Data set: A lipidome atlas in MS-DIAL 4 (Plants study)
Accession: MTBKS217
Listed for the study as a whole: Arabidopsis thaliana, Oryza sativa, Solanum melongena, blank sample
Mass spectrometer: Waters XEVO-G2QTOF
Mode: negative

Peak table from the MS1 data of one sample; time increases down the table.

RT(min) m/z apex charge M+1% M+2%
8.52 195.8113 3.0e2 - - -
8.52 320.7183 3.6e2 - - -
8.53 951.5164 5.4e2 - - -
8.53 696.4744 4.4e2 - - -
8.53 219.8451 3.0e2 - - -
8.53 699.5032 2.4e2 - - -
8.53 231.9319 4.2e2 - - -
8.53 819.5329 3.4e2 - - -
8.53 142.8804 3.2e2 - - -
8.54 999.8274 5.2e2 1 81 -
8.54 148.0533 3.6e2 - - -
8.54 187.9397 2.9e2 - - -
8.54 322.7204 2.5e2 - - -
8.55 137.0382 3.2e2 - - -
8.55 231.9392 3.0e2 - - -
8.55 243.9529 2.9e2 - - -
8.55 125.0355 2.9e2 - - -
8.56 694.4662 2.6e2 - - -
8.56 842.6067 2.6e2 - - -
8.56 124.0500 4.6e2 - - -
8.57 938.5422 4.7e2 - - -
8.57 136.0547 3.2e2 - - -
8.57 351.0752 2.8e2 - - -
8.57 953.5286 2.6e2 - - -
8.58 187.9447 3.8e2 - - -
8.58 989.8085 2.4e2 - - -
8.58 939.5350 4.0e2 - - -
8.58 670.4587 3.3e2 - - -
8.58 120.0577 2.5e2 - - -
8.59 106.0413 5.5e2 - - -
8.59 255.8245 4.5e2 - - -
8.59 201.9588 2.6e2 - - -
8.59 485.2882 2.6e2 - - -
8.60 123.0572 4.3e2 - - -
8.60 673.4897 4.0e2 - - -
8.60 144.9218 2.6e2 - - -
8.60 951.5178 5.2e2 - - -
8.60 137.0073 4.1e2 - - -
8.61 322.7190 2.7e2 - - -
8.61 148.0573 3.4e2 - - -
8.63 144.8823 5.2e2 - - -
8.63 255.8252 5.2e2 - - -
8.63 952.5096 4.5e2 - - -
8.63 134.0369 3.2e2 - - -
8.64 219.8472 6.1e2 - - -
8.64 148.0509 5.1e2 - - -
8.64 697.4781 4.6e2 - - -
8.64 245.9507 4.2e2 - - -
8.64 939.5518 4.1e2 - - -
8.64 101.9349 3.9e2 - - -
8.64 216.8842 2.4e2 - - -
8.65 159.9778 7.2e2 - - -
8.65 144.9270 2.7e2 - - -
8.65 112.9994 2.5e2 - - -
8.65 697.4892 4.7e2 - - -
8.65 669.4615 3.1e2 - - -
8.65 110.0407 2.9e2 - - -
8.66 142.8839 4.2e2 - - -
8.66 124.0534 5.4e2 - - -
8.67 670.4498 4.9e2 - - -
8.67 195.8107 4.4e2 - - -
8.67 819.5455 2.6e2 - - -
8.67 377.2737 2.6e2 - - -
8.67 694.4559 3.2e2 - - -
8.68 200.8594 3.1e2 - - -
8.68 255.8264 3.0e2 - - -
8.68 127.0508 3.5e2 - - -
8.69 136.0502 3.2e2 - - -
8.70 699.4990 3.0e2 - - -
8.70 187.9418 5.5e2 - - -
8.70 693.4404 4.4e2 - - -
8.70 124.0546 3.4e2 - - -
8.71 146.9679 2.8e2 - - -
8.71 134.0387 2.8e2 - - -
8.71 257.8246 3.4e2 - - -
8.72 1149.9258 2.6e2 - - -
8.72 102.9335 4.1e2 - - -
8.72 136.0526 3.8e2 - - -
8.72 255.8204 3.0e2 - - -
8.73 142.8813 3.8e2 - - -
8.73 672.4666 3.4e2 - - -
8.73 144.9238 3.4e2 - - -
8.73 255.8258 3.1e2 - - -
8.73 231.9340 3.9e2 - - -
8.73 693.4635 3.9e2 - - -
8.73 107.0260 3.1e2 - - -
8.73 816.6748 2.4e2 - - -
8.74 112.9848 2.7e2 - - -
8.74 110.0349 2.8e2 - - -
8.74 124.0511 5.2e2 - - -
8.74 121.0525 3.6e2 - - -
8.74 156.9790 3.6e2 - - -
8.74 127.0536 3.4e2 - - -
8.74 137.0331 2.4e2 - - -
8.75 110.0231 2.7e2 - - -
8.76 219.8437 3.9e2 - - -
8.76 691.4303 3.9e2 - - -
8.76 255.8219 2.9e2 - - -
8.76 938.5426 8.0e2 - - -
8.76 485.2849 3.4e2 - - -
8.76 673.4902 2.7e2 - - -
8.76 696.4722 5.7e2 - - -
8.76 144.8794 3.5e2 - - -
8.76 204.9415 2.4e2 - - -
8.78 197.8091 3.9e2 - - -
8.78 707.4374 2.7e2 - - -
8.78 139.0099 2.7e2 - - -
8.78 697.4785 4.4e2 1 52 -
8.78 144.9257 2.5e2 - - -
8.79 124.0537 5.6e2 - - -
8.79 144.8888 4.6e2 - - -
8.79 219.8464 3.0e2 - - -
8.79 573.5244 2.7e2 - - -
8.80 672.4664 5.2e2 - - -
8.80 160.8909 5.2e2 - - -
8.80 693.4472 4.8e2 1 45 -
8.80 125.0335 3.5e2 - - -
8.80 125.0384 2.4e2 - - -
8.81 669.4528 6.2e2 1 63 -
8.81 102.9336 4.3e2 - - -
8.81 162.8954 3.5e2 - - -
8.81 106.0406 3.3e2 - - -
8.82 123.0571 4.1e2 - - -
8.83 485.2840 2.7e2 - - -
8.83 195.8142 4.1e2 - - -
8.83 187.9451 3.3e2 - - -
8.83 255.8215 3.0e2 - - -
8.83 127.0518 2.9e2 - - -
8.83 951.5335 2.8e2 - - -
8.84 146.9700 2.6e2 - - -
8.84 124.0511 2.6e2 - - -
8.84 137.0129 2.4e2 - - -
8.84 672.4748 5.2e2 - - -
8.84 134.0360 4.6e2 - - -
8.84 144.8837 4.3e2 - - -
8.84 146.8792 2.6e2 - - -
8.84 200.8592 2.5e2 - - -
8.85 573.5250 3.2e2 - - -
8.85 124.0552 4.4e2 - - -
8.85 162.8975 4.1e2 - - -
8.85 951.5160 4.0e2 - - -
8.85 136.0514 3.2e2 - - -
8.87 697.4839 4.4e2 - - -
8.88 187.9403 3.9e2 - - -
8.88 136.0544 3.0e2 - - -
8.88 795.3821 4.2e2 - - -
8.89 696.4748 4.8e2 - - -
8.89 181.9389 2.8e2 - - -
8.90 124.0526 7.6e2 - - -
8.90 127.0529 4.6e2 - - -
8.90 110.0377 3.6e2 - - -
8.90 187.9444 3.4e2 - - -
8.90 146.9645 3.3e2 - - -
8.90 150.0676 2.9e2 - - -
8.90 124.0496 3.8e2 - - -
8.91 144.8812 4.8e2 - - -
8.92 159.9775 7.0e2 - - -
8.92 121.0446 3.7e2 - - -
8.92 243.9576 3.0e2 - - -
8.92 673.4846 2.7e2 - - -
8.92 122.0376 2.6e2 - - -
8.93 106.0425 4.8e2 - - -
8.93 672.4671 3.5e2 - - -
8.93 245.9461 3.2e2 - - -
8.93 157.9333 2.5e2 - - -
8.94 695.4739 7.7e2 - - -
8.94 134.0364 3.2e2 - - -
8.94 694.4613 2.7e2 - - -
8.94 672.4782 5.2e2 - - -
8.94 136.0513 3.9e2 - - -
8.94 257.8185 2.7e2 - - -
8.95 734.4530 2.6e2 - - -
8.95 144.9270 2.9e2 - - -
8.96 231.9323 3.7e2 - - -
8.96 221.8391 2.5e2 - - -
8.96 120.0587 2.4e2 - - -
8.97 124.0521 4.0e2 - - -
8.97 952.5298 2.7e2 - - -
8.97 196.8880 2.6e2 - - -
8.97 159.9790 7.6e2 - - -
8.98 951.5124 4.1e2 - - -
8.98 255.8201 3.2e2 - - -
8.98 159.8975 2.6e2 - - -
8.98 137.0335 3.0e2 - - -
8.98 699.5081 2.9e2 - - -
8.98 187.9437 2.8e2 - - -
8.98 124.0556 4.3e2 - - -
8.98 951.5575 3.7e2 - - -
8.99 142.8832 3.6e2 - - -
8.99 150.0686 3.4e2 - - -
9.00 245.9468 2.9e2 - - -
9.00 670.4611 2.8e2 - - -
9.00 672.4682 5.3e2 - - -
9.00 938.5469 4.3e2 - - -
9.00 320.7167 3.2e2 - - -
9.00 939.5285 3.0e2 - - -
9.00 144.9250 2.8e2 - - -
9.01 197.8093 6.4e2 - - -
9.01 673.4835 2.7e2 - - -
9.01 696.4761 3.3e2 - - -
